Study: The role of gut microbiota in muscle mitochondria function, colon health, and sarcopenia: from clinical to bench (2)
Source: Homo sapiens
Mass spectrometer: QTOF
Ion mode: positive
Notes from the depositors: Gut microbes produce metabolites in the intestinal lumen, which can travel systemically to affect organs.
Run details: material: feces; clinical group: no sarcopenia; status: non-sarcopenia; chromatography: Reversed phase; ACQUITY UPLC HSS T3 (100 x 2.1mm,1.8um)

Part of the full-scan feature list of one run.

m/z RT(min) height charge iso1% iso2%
621.385 5.45 9.5e2 - - -
613.772 5.45 9.4e2 - - -
612.781 5.45 8.5e2 - - -
777.705 5.45 8.3e2 - - -
622.777 5.45 8.2e2 - - -
621.786 5.45 7.9e2 - - -
612.582 5.45 6.6e2 - - -
621.988 5.45 6.4e2 - - -
777.455 5.45 5.5e2 2 142 -
774.952 5.45 5.5e2 - - -
613.573 5.45 5.3e2 - - -
1029.275 5.45 5.2e2 3 117 -
763.946 5.45 4.2e2 - - -
104.993 5.45 3.9e2 - - -
614.764 5.45 3.5e2 - - -
620.995 5.45 3.5e2 - - -
1016.251 5.45 3.3e2 - - -
770.983 5.46 1.6e3 2 127 -
772.974 5.46 1.6e3 - - -
1021.964 5.46 1.4e3 3 161 -
773.463 5.46 1.2e3 2 119 -
621.585 5.46 9.6e2 - - -
788.712 5.46 8.2e2 2 49 -
622.576 5.46 8.0e2 - - -
776.465 5.46 7.5e2 2 56 -
1025.275 5.46 6.6e2 3 112 -
620.595 5.46 6.1e2 - - -
622.379 5.46 6.1e2 - - -
776.214 5.46 5.6e2 2 118 -
1030.929 5.46 5.1e2 - - -
1043.950 5.46 4.5e2 3 112 -
338.967 5.46 3.9e2 - - -
774.703 5.46 3.8e2 - - -
622.978 5.46 3.7e2 - - -
784.719 5.47 1.6e3 2 61 -
1038.293 5.47 1.5e3 3 147 -
1036.639 5.47 1.5e3 3 140 -
784.470 5.47 1.2e3 2 117 -
630.391 5.47 1.1e3 - - -
631.383 5.47 9.9e2 - - -
630.591 5.47 9.4e2 - - -
787.724 5.47 8.7e2 - - -
788.963 5.47 8.1e2 - - -
631.583 5.47 8.0e2 - - -
787.471 5.47 7.3e2 2 68 -
629.399 5.47 7.1e2 - - -
639.597 5.47 6.8e2 - - -
630.793 5.47 6.6e2 - - -
631.182 5.47 6.1e2 - - -
629.599 5.47 6.1e2 - - -
1039.948 5.47 6.1e2 3 143 -
630.191 5.47 6.1e2 - - -
785.958 5.47 5.7e2 - - -
799.472 5.47 5.5e2 2 107 -
629.200 5.47 5.2e2 - - -
788.464 5.47 4.9e2 - - -
787.219 5.47 4.8e2 - - -
786.207 5.47 3.4e2 - - -
792.995 5.48 1.5e3 1 47 -
1052.969 5.48 1.5e3 3 138 -
1051.314 5.48 1.3e3 3 160 -
795.477 5.48 1.2e3 2 109 -
639.195 5.48 1.1e3 - - -
640.188 5.48 9.4e2 - - -
639.396 5.48 8.9e2 - - -
638.996 5.48 7.8e2 - - -
798.477 5.48 7.4e2 2 75 -
639.988 5.48 7.3e2 - - -
640.387 5.48 7.3e2 - - -
638.405 5.48 6.5e2 - - -
638.205 5.48 6.2e2 - - -
640.590 5.48 6.1e2 - - -
798.226 5.48 5.8e2 2 102 -
638.005 5.48 4.4e2 - - -
638.607 5.48 4.2e2 - - -
641.178 5.48 4.0e2 - - -
652.189 5.48 3.8e2 - - -
1045.935 5.48 3.3e2 - - -
804.002 5.49 1.5e3 2 142 -
1067.643 5.49 1.2e3 3 174 -
648.002 5.49 1.2e3 - - -
1065.991 5.49 1.1e3 3 164 -
648.994 5.49 9.9e2 - - -
647.210 5.49 9.3e2 - - -
648.795 5.49 8.5e2 - - -
649.194 5.49 8.4e2 - - -
648.403 5.49 8.3e2 - - -
647.010 5.49 7.9e2 - - -
809.484 5.49 7.9e2 2 63 -
799.718 5.49 7.5e2 2 60 -
810.725 5.49 7.0e2 2 98 -
649.393 5.49 6.4e2 - - -
647.800 5.49 6.3e2 - - -
658.198 5.49 5.6e2 - - -
810.477 5.49 5.3e2 2 139 -
807.723 5.49 4.7e2 2 102 -
646.810 5.49 3.9e2 - - -
1056.605 5.49 3.8e2 - - -
649.787 5.49 3.3e2 - - -
1058.292 5.49 3.2e2 3 179 -
